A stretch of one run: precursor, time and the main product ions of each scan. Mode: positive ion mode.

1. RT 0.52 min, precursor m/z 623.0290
mzs: [97.0276,117.0564,143.0711,144.0754,161.0859,162.0750,163.0841,173.0846,180.0868,185.0800,201.1074,203.0932,221.1015,243.1233,279.1454,383.1547,441.1955,475.9998,540.0076,620.2747,621.2808,623.0360]
intensities: [0.17,0.16,1.00,0.17,0.14,0.16,0.17,0.22,0.16,0.23,0.17,0.43,0.80,0.27,0.26,0.19,0.17,0.14,0.38,0.23,0.17,0.39]

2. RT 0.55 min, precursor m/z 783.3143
mzs: [97.0285,113.0596,117.0552,120.0817,127.0389,127.0748,143.0704,144.0726,145.0497,155.0704,166.0851,173.0815,185.0803,203.0917,204.0944,221.1027,222.1043,279.1428,325.1133,383.1543,384.1600,441.1972]
intensities: [0.17,0.07,0.06,0.05,0.06,0.05,0.87,0.09,0.10,0.06,0.06,0.04,0.26,0.49,0.04,1.00,0.08,0.03,0.05,0.40,0.08,0.07]

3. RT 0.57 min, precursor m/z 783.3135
mzs: [97.0285,111.0459,113.0602,117.0538,120.0808,127.0386,143.0704,144.0721,145.0492,155.0696,166.0862,173.0814,185.0801,203.0914,204.0947,221.1027,222.1049,279.1441,325.1138,383.1544,384.1593,441.1981]
intensities: [0.15,0.03,0.05,0.04,0.03,0.10,0.85,0.06,0.11,0.06,0.08,0.03,0.18,0.49,0.06,1.00,0.09,0.04,0.05,0.41,0.07,0.09]

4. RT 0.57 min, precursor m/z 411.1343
mzs: [97.0271,120.0811,125.0188,127.0412,169.0410,180.0517,189.0309,189.0934,193.0336,211.0551,229.0666,246.1588,248.0856,259.0518,264.1490,271.0688,283.0762,319.0674,324.1248,337.0812,409.1852,411.1329]
intensities: [0.08,0.06,0.06,0.11,0.06,0.06,0.09,0.06,0.09,0.14,0.11,0.13,0.08,0.09,0.08,0.07,0.07,0.08,0.09,0.07,0.07,1.00]

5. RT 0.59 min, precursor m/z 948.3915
mzs: [97.0275,113.0589,120.0822,127.0789,143.0698,145.0493,155.0731,166.0852,167.0874,185.0801,203.0910,221.1018,222.1027,264.1266,325.1110,383.1551,384.1564,545.2090,563.2145,603.2560,604.2543,948.3987]
intensities: [0.21,0.09,0.10,0.08,0.99,0.13,0.09,0.35,0.07,0.18,0.75,1.00,0.10,0.07,0.09,0.91,0.29,0.14,0.11,0.17,0.14,0.17]

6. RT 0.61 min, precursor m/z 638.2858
mzs: [97.0285,111.0454,113.0598,127.0390,127.0776,143.0704,144.0734,145.0504,155.0709,167.0690,173.0815,185.0807,203.0906,204.0964,221.1010,222.1045,279.1427,280.1484,330.1081,383.1568,441.1956,442.1968]
intensities: [0.18,0.09,0.13,0.13,0.07,1.00,0.12,0.11,0.13,0.10,0.07,0.45,0.70,0.11,0.82,0.10,0.48,0.08,0.08,0.16,0.20,0.10]

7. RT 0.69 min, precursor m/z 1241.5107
mzs: [97.0295,143.0702,144.0732,155.0678,185.0821,203.0910,204.0943,221.1019,222.1051,279.1452,383.1530,384.1614,401.1640,441.1985,442.1951,545.2047,603.2497,604.2517,621.2609,765.2994,786.3442,823.3407]
intensities: [0.06,1.00,0.13,0.06,0.12,0.56,0.07,0.73,0.09,0.13,0.21,0.06,0.06,0.40,0.09,0.05,0.14,0.08,0.12,0.05,0.09,0.05]

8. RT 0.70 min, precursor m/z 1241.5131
mzs: [97.0293,117.0545,143.0706,144.0736,145.0502,163.0595,173.0794,185.0802,203.0912,204.0949,221.1015,222.1061,261.1339,279.1439,325.1173,383.1535,401.1652,441.1945,442.2024,603.2452,621.2610,622.2563]
intensities: [0.09,0.04,1.00,0.13,0.08,0.04,0.05,0.21,0.45,0.09,0.50,0.08,0.04,0.11,0.03,0.12,0.08,0.29,0.06,0.14,0.13,0.04]

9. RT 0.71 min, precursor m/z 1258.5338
mzs: [113.0602,127.0375,143.0697,144.0737,185.0809,186.0876,203.0912,204.0973,221.1012,222.1055,279.1434,330.1047,441.1963,442.2041,603.2568,621.2622,622.2571,638.2858,639.2947,640.7374,643.2392,644.2545]
intensities: [0.10,0.13,1.00,0.11,0.25,0.11,0.77,0.12,0.58,0.13,0.21,0.13,0.35,0.10,0.12,0.24,0.10,0.43,0.20,0.10,0.58,0.15]

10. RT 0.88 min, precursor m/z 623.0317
mzs: [97.0279,101.0609,109.0293,119.0691,127.0400,143.0700,144.0744,161.0810,167.0687,179.0900,185.0812,203.0906,221.1015,243.1220,261.1323,279.1429,280.1463,393.9740,475.9975,477.9863,540.0059,623.0331]
intensities: [0.07,0.08,0.05,0.07,0.05,1.00,0.08,0.29,0.08,0.11,0.26,0.09,0.17,0.10,0.16,0.36,0.07,0.06,0.04,0.05,0.09,0.12]

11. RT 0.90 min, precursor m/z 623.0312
mzs: [97.0272,101.0591,127.0388,143.0701,144.0720,145.0467,161.0806,163.0592,179.0912,185.0801,203.0914,221.1009,243.1223,261.1335,279.1432,280.1469,325.1122,331.9535,393.9679,477.9889,540.0023,623.0317]
intensities: [0.05,0.05,0.07,1.00,0.06,0.05,0.20,0.07,0.05,0.30,0.14,0.12,0.11,0.13,0.30,0.05,0.05,0.04,0.05,0.05,0.08,0.12]

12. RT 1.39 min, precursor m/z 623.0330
mzs: [97.0281,101.0587,111.0428,127.0393,143.0699,145.0472,155.0705,167.0707,185.0806,186.0850,203.0911,221.1021,222.1055,393.9709,415.9748,441.1959,442.2005,475.9958,477.9896,540.0055,558.0132,623.0333]
intensities: [0.17,0.10,0.20,0.20,0.38,0.10,0.09,0.11,0.37,0.10,0.87,1.00,0.13,0.12,0.14,0.24,0.12,0.18,0.12,0.21,0.22,0.29]

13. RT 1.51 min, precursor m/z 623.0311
mzs: [127.0355,131.0697,143.0695,161.0773,185.0790,203.0909,204.0948,221.1012,250.9722,279.1464,290.9265,393.9723,413.9745,415.9698,441.1957,455.9868,458.9897,475.9917,477.9928,540.0045,558.0198,623.0297]
intensities: [0.15,0.17,0.25,0.17,0.49,0.85,0.27,1.00,0.20,0.25,0.24,0.35,0.30,0.28,0.32,0.23,0.15,0.33,0.33,0.84,0.42,0.89]

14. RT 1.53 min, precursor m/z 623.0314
mzs: [127.0375,143.0700,145.0503,185.0796,203.0912,221.1026,222.1035,254.9241,279.1433,287.9460,331.9555,393.9757,413.9761,441.1949,442.2021,475.9889,477.9892,540.0012,541.0035,558.0200,558.0885,623.0283]
intensities: [0.41,0.29,0.31,0.97,0.81,1.00,0.27,0.23,0.24,0.24,0.28,0.24,0.36,0.50,0.25,0.52,0.46,0.69,0.28,0.44,0.23,0.89]

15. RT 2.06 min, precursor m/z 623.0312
mzs: [101.0568,221.0990,222.1052,247.9314,248.9820,289.9366,311.9514,329.9586,331.9528,333.9506,353.9536,371.9674,391.9698,393.9706,415.9720,455.9916,476.0007,477.9907,540.0050,541.0187,558.0245,623.0305]
intensities: [0.17,0.35,0.16,0.17,0.16,0.15,0.16,0.17,0.23,0.16,0.15,0.17,0.18,0.30,0.17,0.15,0.19,0.50,0.98,0.15,0.32,1.00]

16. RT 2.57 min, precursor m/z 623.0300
mzs: [143.0690,185.0812,203.0883,221.1002,243.1223,265.9426,269.9365,309.9492,329.9580,331.9509,349.9685,351.9598,352.9371,393.9725,415.9712,455.9865,475.9899,477.9934,540.0065,541.0087,558.0219,623.0285]
intensities: [0.53,0.37,0.27,0.23,0.18,0.18,0.17,0.14,0.16,0.30,0.24,0.15,0.16,0.19,0.37,0.19,0.55,0.25,0.86,0.27,0.33,1.00]

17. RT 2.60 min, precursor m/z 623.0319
mzs: [97.0278,125.9899,143.0708,203.0913,221.1054,274.9350,288.9288,290.9313,311.9557,331.9569,349.9630,392.0379,393.9680,413.9701,415.9726,475.9901,477.9875,478.9878,540.0042,541.0082,558.0136,623.0318]
intensities: [0.23,0.20,0.71,0.16,0.18,0.17,0.25,0.32,0.24,0.25,0.18,0.16,0.36,0.33,0.17,0.56,0.48,0.16,0.63,0.17,0.30,1.00]

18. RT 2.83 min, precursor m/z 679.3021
mzs: [97.0279,101.0599,113.0580,117.0536,117.0907,127.0388,143.0698,161.0803,162.0804,167.0690,179.0904,185.0821,201.1135,203.0905,221.1017,243.1221,244.1252,261.1308,279.1427,280.1468,337.1846,383.1561]
intensities: [0.25,0.11,0.13,0.11,0.19,0.16,1.00,0.15,0.11,0.09,0.10,0.54,0.15,0.29,0.15,0.63,0.12,0.25,0.99,0.18,0.28,0.08]

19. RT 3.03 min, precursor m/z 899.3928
mzs: [97.0272,127.0390,139.0780,143.0697,145.0479,155.0726,161.0813,185.0802,186.0839,203.0896,204.0963,221.1018,243.1236,261.1343,279.1430,280.1454,325.1132,337.1830,383.1544,441.1971,442.2009,499.2354]
intensities: [0.11,0.14,0.09,1.00,0.09,0.13,0.13,0.46,0.13,0.43,0.11,0.39,0.32,0.09,0.80,0.18,0.10,0.31,0.23,0.31,0.10,0.22]

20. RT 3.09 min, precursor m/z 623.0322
mzs: [143.0706,145.0473,159.0767,189.0878,221.1019,231.1077,280.1452,290.9278,331.1333,351.9543,393.9768,413.9763,415.9716,455.9928,475.2675,475.9887,477.9836,540.0065,541.0009,558.0099,621.3005,623.0280]
intensities: [0.18,0.15,0.15,0.16,0.15,0.15,0.15,0.13,0.14,0.13,0.18,0.14,0.19,0.20,0.14,0.18,0.35,0.79,0.18,0.45,0.14,1.00]

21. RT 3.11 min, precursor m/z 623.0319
mzs: [143.0676,185.0793,201.1201,203.0910,215.1306,221.0972,229.1159,248.1242,263.1439,311.9460,331.9528,393.9717,411.9869,413.9730,415.9731,455.9900,475.9948,477.9916,513.2408,540.0027,558.0165,623.0323]
intensities: [0.14,0.10,0.10,0.08,0.07,0.11,0.06,0.10,0.06,0.08,0.10,0.09,0.10,0.10,0.06,0.14,0.12,0.27,0.09,0.41,0.09,1.00]

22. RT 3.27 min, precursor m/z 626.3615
mzs: [101.0719,129.1037,136.0752,156.1142,158.0917,175.1186,183.1130,185.0835,197.1272,201.1266,203.1025,211.1094,213.1237,225.1264,271.1744,272.1739,300.1573,339.1645,340.1703,382.2120,397.2080,626.3612]
intensities: [0.12,0.07,0.11,0.10,0.17,0.23,0.15,0.06,0.11,0.05,0.11,0.10,0.06,0.06,0.16,0.06,0.08,0.19,0.08,0.06,0.12,1.00]

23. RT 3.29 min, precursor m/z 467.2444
mzs: [127.0425,129.1033,136.0745,143.0707,155.1158,156.0750,182.0846,188.0686,193.0950,205.1020,214.1484,224.1073,252.1278,258.1350,279.1273,295.1571,320.1258,322.1768,322.2127,451.2076,465.2153,467.2487]
intensities: [0.07,0.11,0.19,0.13,0.07,0.09,0.10,0.09,0.10,0.09,0.11,0.11,0.10,0.07,0.11,0.10,0.09,0.08,0.08,0.07,0.12,1.00]

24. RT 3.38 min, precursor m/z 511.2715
mzs: [116.0709,122.0628,127.0951,136.0741,147.1129,152.0731,187.0921,187.1052,201.1191,207.1142,213.1236,214.1239,216.1380,229.1548,251.1298,255.1051,279.1307,303.0896,380.1990,491.2951,509.2665,511.2730]
intensities: [0.03,0.05,0.03,0.04,0.04,0.03,0.03,0.05,0.04,0.03,0.12,0.03,0.03,0.04,0.04,0.04,0.03,0.03,0.04,0.04,0.06,1.00]

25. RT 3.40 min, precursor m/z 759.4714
mzs: [126.0519,143.1224,156.1117,171.1136,175.1193,185.0975,186.0796,197.1277,227.1765,229.1512,271.1750,272.1609,284.1626,341.1776,342.1794,359.1912,383.2244,384.2563,454.2592,743.3100,756.3499,759.4722]
intensities: [0.06,0.05,0.06,0.09,0.24,0.04,0.06,0.06,0.04,0.05,0.12,0.04,0.07,0.13,0.07,0.04,0.05,0.05,0.06,0.05,0.05,1.00]

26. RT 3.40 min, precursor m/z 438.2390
mzs: [120.0807,137.0707,143.1232,152.1067,156.0762,182.0793,183.1122,200.1391,201.1284,249.0880,265.1396,279.1352,291.1097,325.1855,326.1458,380.1850,394.2437,403.2673,419.1713,421.1455,429.7430,438.2397]
intensities: [0.07,0.23,0.08,0.07,0.07,0.10,0.09,0.13,0.08,0.17,0.08,0.08,0.10,0.07,0.09,0.15,0.07,0.13,0.08,0.08,0.10,1.00]

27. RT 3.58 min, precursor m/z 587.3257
mzs: [110.0687,133.0851,166.0849,177.1098,183.1120,199.0963,201.1229,216.1298,233.1640,261.1389,271.0780,283.1746,287.1508,305.1622,329.1794,349.1824,393.2098,457.2335,457.7310,458.2315,585.2855,587.3256]
intensities: [0.07,0.29,0.09,0.11,0.11,0.10,0.08,0.07,0.08,0.08,0.08,0.08,0.08,0.08,0.09,0.09,0.10,0.11,0.09,0.07,0.14,1.00]

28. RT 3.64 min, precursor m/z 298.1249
mzs: [95.0863,112.0847,135.1193,137.0561,147.0430,163.0320,164.0476,168.8069,195.1091,210.0515,225.0727,238.0962,239.1036,247.2461,250.0749,251.0677,257.2478,265.2521,266.0937,266.2527,296.1313,298.1235]
intensities: [0.06,0.06,0.06,0.04,0.05,0.04,0.04,0.05,0.04,0.06,0.06,0.10,0.07,0.06,0.04,0.07,0.05,0.09,0.14,0.04,0.07,1.00]

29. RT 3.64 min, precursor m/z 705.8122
mzs: [129.0535,143.0677,165.0528,182.0816,183.0865,213.1152,234.1235,262.1180,282.1441,286.1413,298.1252,300.1564,344.2491,359.1688,380.1746,410.2067,502.2215,525.2318,555.2473,615.2733,703.3504,705.8118]
intensities: [0.08,0.11,0.11,0.17,0.10,0.15,0.14,0.11,0.10,0.07,0.11,0.07,0.09,0.16,0.06,0.06,0.06,0.06,0.09,0.10,1.00,0.06]

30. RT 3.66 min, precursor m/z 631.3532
mzs: [99.0438,111.0434,129.0558,129.1026,133.0855,134.0902,155.0695,173.1336,177.1111,239.1500,261.1327,283.1716,287.1501,305.1579,327.2064,419.2248,437.2355,499.2733,525.2847,543.3024,629.3209,631.3521]
intensities: [0.06,0.06,0.07,0.09,0.25,0.06,0.15,0.06,0.14,0.06,0.09,0.07,0.10,0.11,0.06,0.06,0.07,0.11,0.07,0.08,0.13,1.00]

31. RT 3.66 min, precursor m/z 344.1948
mzs: [110.0729,119.0845,132.1001,133.0873,137.0951,139.0862,145.0851,147.0767,173.1257,177.1152,185.1317,185.1638,192.1206,213.1582,216.1149,235.1263,245.1855,261.1282,283.1711,317.1534,333.2001,342.1817]
intensities: [0.26,0.34,0.30,0.74,0.44,0.32,0.51,0.37,0.26,0.26,0.32,1.00,0.30,0.71,0.31,0.26,0.32,0.30,0.25,0.47,0.34,0.32]

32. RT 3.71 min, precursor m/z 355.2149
mzs: [133.0858,134.0900,145.0854,151.0956,161.0972,177.1112,178.1165,183.1110,189.1120,192.1163,195.1226,199.0811,214.1295,219.1231,221.1405,233.1382,239.1479,283.1735,295.1748,327.2004,338.1940,339.2040]
intensities: [1.00,0.09,0.36,0.08,0.13,0.77,0.09,0.27,0.13,0.23,0.17,0.11,0.10,0.09,0.12,0.12,0.11,0.20,0.13,0.25,0.22,0.13]

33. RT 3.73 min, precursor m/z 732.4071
mzs: [97.0284,129.1023,133.0937,185.0791,197.1327,201.1232,217.0951,226.1188,234.1078,244.1343,244.1627,268.1336,300.1438,316.0636,329.1764,541.3015,547.2854,711.4379,728.4778,730.3591,730.8171,732.4081]
intensities: [0.08,0.06,0.05,0.08,0.05,0.05,0.05,0.08,0.05,0.05,0.07,0.06,0.07,0.05,0.05,0.05,0.09,0.13,0.12,0.06,0.08,1.00]

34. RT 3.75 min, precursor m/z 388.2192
mzs: [101.0587,133.0862,134.0890,145.0860,166.0880,172.0909,177.1128,189.1122,214.1307,221.1377,236.1427,239.1493,247.1322,305.1538,317.1550,327.2000,349.1827,361.1863,377.2267,377.7297,386.0757,388.2201]
intensities: [0.20,1.00,0.18,0.29,0.18,0.16,0.63,0.22,0.15,0.17,0.18,0.16,0.19,0.18,0.18,0.15,0.25,0.17,0.64,0.37,0.28,0.36]

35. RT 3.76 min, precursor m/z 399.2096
mzs: [133.0857,173.0796,177.1116,181.0939,194.1024,225.1170,245.1846,247.1383,261.1325,269.1461,305.1573,317.1567,349.1826,361.1864,388.2170,388.7226,389.2223,393.2105,396.2031,396.7050,397.2047,399.2095]
intensities: [0.16,0.04,0.08,0.05,0.05,0.06,0.04,0.05,0.06,0.05,0.13,0.11,0.10,0.07,0.26,0.15,0.07,0.12,0.11,0.14,0.05,1.00]

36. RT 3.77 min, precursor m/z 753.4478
mzs: [133.0857,134.0912,177.1121,186.0741,189.1095,195.1227,202.1194,205.1022,216.1020,221.1369,233.1362,239.1469,265.1623,277.1651,321.1878,331.1662,383.2247,427.2560,450.1682,452.2305,647.3804,753.4487]
intensities: [0.38,0.08,0.18,0.07,0.08,0.06,0.08,0.08,0.07,0.12,0.16,0.06,0.11,0.14,0.09,0.08,0.10,0.07,0.09,0.06,0.07,1.00]

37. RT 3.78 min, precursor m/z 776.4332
mzs: [133.0861,138.0518,173.1300,203.0864,212.1069,227.1736,228.1268,229.1139,263.1399,301.1905,306.1474,445.2994,494.2021,537.2313,719.4102,754.2121,772.4691,773.3336,773.4779,774.3605,774.4883,776.4307]
intensities: [0.05,0.02,0.04,0.03,0.02,0.03,0.03,0.03,0.06,0.03,0.03,0.04,0.03,0.03,0.03,0.03,0.10,0.03,0.05,0.02,0.02,1.00]

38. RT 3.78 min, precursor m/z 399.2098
mzs: [101.0592,133.0864,139.0851,145.0861,161.0995,170.1039,177.1116,189.1114,192.1168,195.1220,214.1296,221.1376,233.1376,236.1425,239.1487,258.1565,265.1645,283.1755,327.2014,339.1999,371.2264,383.2276]
intensities: [0.09,1.00,0.09,0.22,0.08,0.09,0.65,0.17,0.09,0.10,0.13,0.14,0.08,0.12,0.12,0.08,0.09,0.14,0.15,0.10,0.12,0.10]

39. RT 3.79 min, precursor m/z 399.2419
mzs: [133.0860,145.0854,161.0991,170.1045,177.1121,178.1155,183.1116,189.1126,192.1171,195.1227,214.1301,221.1383,233.1389,236.1433,239.1493,258.1572,283.1751,327.2020,339.2017,371.2279,383.2277,399.2402]
intensities: [1.00,0.18,0.08,0.08,0.65,0.07,0.07,0.13,0.08,0.10,0.10,0.14,0.09,0.07,0.13,0.07,0.13,0.13,0.07,0.09,0.06,0.11]

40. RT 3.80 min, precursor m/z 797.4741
mzs: [101.0617,133.0856,177.1124,189.1104,215.1276,221.1381,233.1372,259.1529,265.1635,277.1658,283.1747,309.1884,321.1918,327.2007,329.1947,353.2159,365.2144,603.3603,753.4459,793.4352,794.4305,797.4750]
intensities: [0.06,0.44,0.21,0.05,0.07,0.06,0.05,0.04,0.06,0.13,0.07,0.05,0.07,0.04,0.04,0.07,0.06,0.04,0.04,0.09,0.04,1.00]

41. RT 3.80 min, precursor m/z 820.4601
mzs: [133.0866,799.4810,816.5051,817.5073,820.4607]
intensities: [0.02,0.02,0.06,0.04,1.00]

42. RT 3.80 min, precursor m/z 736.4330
mzs: [110.0682,113.0591,133.0861,136.0755,151.0983,155.0711,177.0528,177.1125,195.1227,213.1267,227.1721,265.1720,288.1539,310.1137,347.1393,371.2263,418.2176,443.2380,719.4028,720.4121,721.4077,736.4347]
intensities: [0.07,0.06,0.23,0.04,0.04,0.05,0.07,0.07,0.04,0.05,0.07,0.07,0.06,0.04,0.05,0.06,0.07,0.04,0.20,0.13,0.04,1.00]

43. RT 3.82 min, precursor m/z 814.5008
mzs: [101.0591,131.0705,133.0862,134.0858,145.0842,175.0948,177.1133,178.1159,221.1402,223.1633,239.1502,265.1621,277.1671,327.2025,410.1993,547.1829,797.4720,798.4742,799.4820,812.3692,812.4542,814.5019]
intensities: [0.03,0.03,0.24,0.01,0.03,0.02,0.09,0.01,0.02,0.02,0.02,0.02,0.02,0.02,0.01,0.01,0.26,0.10,0.03,0.02,0.02,1.00]

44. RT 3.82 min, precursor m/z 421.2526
mzs: [101.0590,133.0863,134.0902,139.0861,145.0861,161.0985,175.0957,177.1125,178.1147,189.1124,192.1174,214.1305,221.1375,236.1439,239.1494,258.1573,283.1756,327.2012,339.2010,371.2275,415.2528,421.2507]
intensities: [0.11,1.00,0.11,0.11,0.21,0.09,0.09,0.75,0.09,0.12,0.11,0.09,0.19,0.14,0.12,0.09,0.20,0.18,0.12,0.15,0.09,0.22]

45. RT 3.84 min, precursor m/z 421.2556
mzs: [101.0595,133.0865,145.0862,155.0993,170.1031,177.1123,183.1122,189.1122,192.1171,195.1224,214.1299,221.1390,233.1387,236.1449,239.1481,258.1572,280.1690,283.1760,327.2021,371.2272,415.2524,421.2532]
intensities: [0.10,1.00,0.20,0.08,0.09,0.77,0.07,0.12,0.08,0.11,0.15,0.13,0.07,0.11,0.12,0.11,0.08,0.12,0.15,0.16,0.08,0.14]

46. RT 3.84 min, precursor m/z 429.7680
mzs: [133.0860,145.0859,177.1122,189.1116,192.1167,195.1212,214.1319,221.1386,236.1431,239.1495,258.1550,280.1684,305.1560,327.2004,349.1822,371.2272,383.2281,393.2079,415.2543,421.2542,421.7564,422.2592]
intensities: [1.00,0.26,0.80,0.13,0.16,0.14,0.17,0.21,0.20,0.13,0.23,0.16,0.13,0.18,0.17,0.21,0.13,0.19,0.16,0.88,0.35,0.13]

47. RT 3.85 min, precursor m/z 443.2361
mzs: [133.0855,177.1113,194.1040,221.1392,247.1333,269.1479,291.1629,305.1573,317.1569,349.1837,361.1822,393.2104,405.2100,432.2446,432.7474,433.2487,437.2350,438.2405,440.2288,440.7321,441.2317,443.2357]
intensities: [0.26,0.18,0.08,0.07,0.09,0.08,0.06,0.09,0.08,0.11,0.09,0.15,0.08,0.41,0.24,0.11,0.07,0.09,0.11,0.10,0.09,1.00]

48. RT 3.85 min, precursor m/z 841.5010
mzs: [101.0608,120.0829,131.0729,133.0867,134.0915,143.0685,145.0891,171.0978,177.1138,189.1116,239.1475,263.1390,277.1644,283.1709,309.1891,321.1894,369.1147,398.2102,572.2428,838.4332,839.4577,841.5017]
intensities: [0.18,0.11,0.09,0.52,0.09,0.09,0.17,0.09,0.18,0.09,0.09,0.14,0.08,0.09,0.13,0.16,0.11,0.08,0.08,0.09,0.11,1.00]

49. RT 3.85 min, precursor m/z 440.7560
mzs: [133.0859,145.0861,177.1128,189.1112,195.1211,221.1378,233.1379,239.1492,258.1555,283.1747,305.1571,349.1849,371.2263,393.2095,405.2083,421.2544,421.7538,422.2562,429.7633,432.2452,432.7462,437.2350]
intensities: [1.00,0.19,0.66,0.14,0.19,0.22,0.12,0.11,0.13,0.12,0.16,0.16,0.16,0.24,0.13,0.53,0.34,0.13,0.15,0.84,0.40,0.17]

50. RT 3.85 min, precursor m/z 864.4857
mzs: [101.0608,133.0861,135.0942,136.0753,177.1124,178.1133,180.1013,199.1087,203.0885,213.1168,216.1083,230.1208,304.1696,339.1452,843.5129,844.5122,860.5273,860.6334,861.5300,862.4464,862.5192,864.4857]
intensities: [0.02,0.03,0.02,0.02,0.07,0.04,0.02,0.02,0.02,0.03,0.03,0.03,0.02,0.02,0.03,0.03,0.17,0.02,0.05,0.05,0.03,1.00]

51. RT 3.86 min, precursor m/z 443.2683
mzs: [101.0595,133.0862,145.0856,177.1122,178.1172,189.1120,192.1170,195.1224,214.1301,221.1391,233.1385,236.1435,239.1495,258.1569,280.1670,283.1754,327.2001,339.1999,371.2274,415.2553,427.2516,432.2457]
intensities: [0.08,1.00,0.19,0.64,0.06,0.12,0.08,0.07,0.11,0.13,0.07,0.07,0.08,0.09,0.07,0.11,0.18,0.06,0.14,0.09,0.07,0.06]

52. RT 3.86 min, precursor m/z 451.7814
mzs: [133.0865,145.0862,177.1126,195.1235,214.1318,221.1383,236.1439,239.1487,258.1571,280.1704,283.1748,327.2035,349.1834,371.2293,393.2100,415.2543,437.2343,443.2673,443.7691,444.2706,449.2354,451.7798]
intensities: [1.00,0.13,0.46,0.09,0.09,0.14,0.09,0.09,0.13,0.15,0.08,0.12,0.11,0.11,0.16,0.10,0.08,0.60,0.32,0.12,0.09,0.08]

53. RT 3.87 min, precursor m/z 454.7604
mzs: [133.0862,134.0895,145.0857,177.1128,217.1055,221.1380,236.1433,239.1485,261.1310,283.1765,305.1571,349.1839,361.1848,371.2255,393.2109,405.2092,437.2353,443.2669,443.7698,444.2722,449.2355,454.7606]
intensities: [1.00,0.12,0.19,0.74,0.12,0.24,0.11,0.11,0.11,0.12,0.17,0.20,0.13,0.14,0.31,0.17,0.18,0.31,0.31,0.12,0.24,0.13]

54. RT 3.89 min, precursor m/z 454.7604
mzs: [133.0858,145.0857,154.0977,177.1117,189.1117,192.1171,214.1296,217.1033,221.1373,261.1282,283.1751,305.1593,327.2008,332.0982,349.1830,393.2086,405.2087,437.2337,443.2664,443.7671,449.2351,454.7589]
intensities: [1.00,0.18,0.16,0.56,0.22,0.15,0.13,0.13,0.18,0.18,0.16,0.13,0.17,0.28,0.28,0.23,0.29,0.30,0.25,0.31,0.19,0.13]

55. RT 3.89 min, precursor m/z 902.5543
mzs: [101.0592,131.0693,133.0861,134.0883,145.0850,167.0708,171.1007,175.0955,177.1114,178.1168,189.1117,219.1254,221.1389,239.1499,265.1708,279.1400,283.1764,309.1978,322.1833,885.5234,886.5347,902.5540]
intensities: [0.05,0.06,0.54,0.06,0.03,0.03,0.02,0.04,0.18,0.04,0.02,0.02,0.04,0.02,0.02,0.02,0.02,0.02,0.02,0.19,0.03,1.00]

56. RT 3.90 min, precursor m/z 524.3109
mzs: [133.0859,145.0834,151.0965,175.0979,177.1113,189.1111,195.1245,199.1801,219.1229,221.1357,239.1485,243.1234,251.1472,273.1626,283.1733,287.1473,327.2065,331.1729,371.2270,513.2833,513.7906,524.3098]
intensities: [1.00,0.09,0.10,0.10,0.65,0.14,0.18,0.12,0.09,0.22,0.23,0.15,0.16,0.12,0.19,0.14,0.15,0.09,0.15,0.09,0.09,0.18]

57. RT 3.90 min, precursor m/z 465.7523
mzs: [101.0597,133.0864,134.0893,145.0867,177.1125,189.1128,192.1163,195.1220,214.1299,221.1382,233.1378,236.1441,239.1481,258.1557,265.1653,280.1687,283.1756,327.2025,371.2288,415.2547,427.2550,459.2811]
intensities: [0.09,1.00,0.06,0.16,0.63,0.10,0.09,0.09,0.11,0.18,0.09,0.07,0.09,0.10,0.07,0.06,0.12,0.15,0.12,0.12,0.06,0.07]

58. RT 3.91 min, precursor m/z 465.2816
mzs: [133.0859,134.0887,145.0857,161.0981,177.1123,178.1169,189.1112,192.1177,195.1223,214.1306,221.1380,233.1386,236.1430,239.1491,277.1663,280.1675,283.1730,295.1744,327.2014,371.2261,415.2570,465.2791]
intensities: [1.00,0.09,0.29,0.09,0.80,0.16,0.11,0.13,0.10,0.11,0.31,0.11,0.25,0.17,0.09,0.12,0.14,0.14,0.11,0.11,0.14,0.19]

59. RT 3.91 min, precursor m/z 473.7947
mzs: [133.0860,134.0877,145.0866,177.1118,192.1175,195.1221,214.1298,221.1390,236.1443,239.1485,258.1565,280.1693,327.2013,371.2268,393.2097,415.2531,432.0061,437.2384,443.2672,465.2805,465.7824,473.7928]
intensities: [1.00,0.08,0.17,0.42,0.12,0.07,0.09,0.16,0.08,0.14,0.12,0.10,0.12,0.10,0.08,0.09,0.11,0.09,0.08,0.46,0.18,0.09]

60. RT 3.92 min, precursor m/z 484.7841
mzs: [133.0860,177.1124,189.1115,217.1038,221.1382,239.1482,247.1330,291.1586,305.1561,393.2090,437.2379,449.2369,459.2802,465.2809,465.7824,466.2828,473.7945,474.2936,476.2713,476.7730,477.2750,481.2621]
intensities: [0.73,0.53,0.16,0.11,0.14,0.10,0.12,0.16,0.12,0.17,0.15,0.10,0.11,0.57,0.37,0.13,0.39,0.14,1.00,0.41,0.18,0.18]

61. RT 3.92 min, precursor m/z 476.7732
mzs: [133.0858,145.0852,172.0893,177.1123,189.1139,214.1307,221.1390,236.1414,239.1488,258.1581,261.1307,263.1386,305.1557,327.2010,371.2253,393.2130,405.2096,434.0013,449.2358,465.2789,465.7791,476.7715]
intensities: [1.00,0.16,0.10,0.53,0.10,0.12,0.17,0.12,0.11,0.10,0.11,0.11,0.10,0.12,0.14,0.14,0.11,0.13,0.18,0.27,0.27,0.11]

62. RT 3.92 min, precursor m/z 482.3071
mzs: [133.0856,145.0858,177.1125,217.1037,221.1388,225.1194,258.1562,283.1777,302.1846,305.1582,349.1837,393.2075,421.2536,437.2357,449.2374,465.2812,465.7813,466.2819,473.7943,474.2919,476.2710,476.7741]
intensities: [0.85,0.09,0.45,0.12,0.10,0.10,0.10,0.10,0.09,0.12,0.12,0.25,0.11,0.26,0.10,1.00,0.49,0.10,0.66,0.20,0.96,0.49]

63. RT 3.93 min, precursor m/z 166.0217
mzs: [99.0144,105.0439,106.0273,106.0527,107.0365,108.0439,111.0134,133.0405,134.0471,135.0508,137.0169,138.0029,138.0224,139.0086,141.0102,148.0064,166.0203]
intensities: [0.01,0.02,0.01,0.01,0.01,0.02,0.01,0.03,0.11,0.01,0.15,0.02,0.07,0.01,0.01,0.01,1.00]

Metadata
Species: Homo sapiens
Instrument: maXis
Study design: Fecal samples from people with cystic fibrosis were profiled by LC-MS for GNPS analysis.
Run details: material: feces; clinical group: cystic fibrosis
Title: CF Fecal study
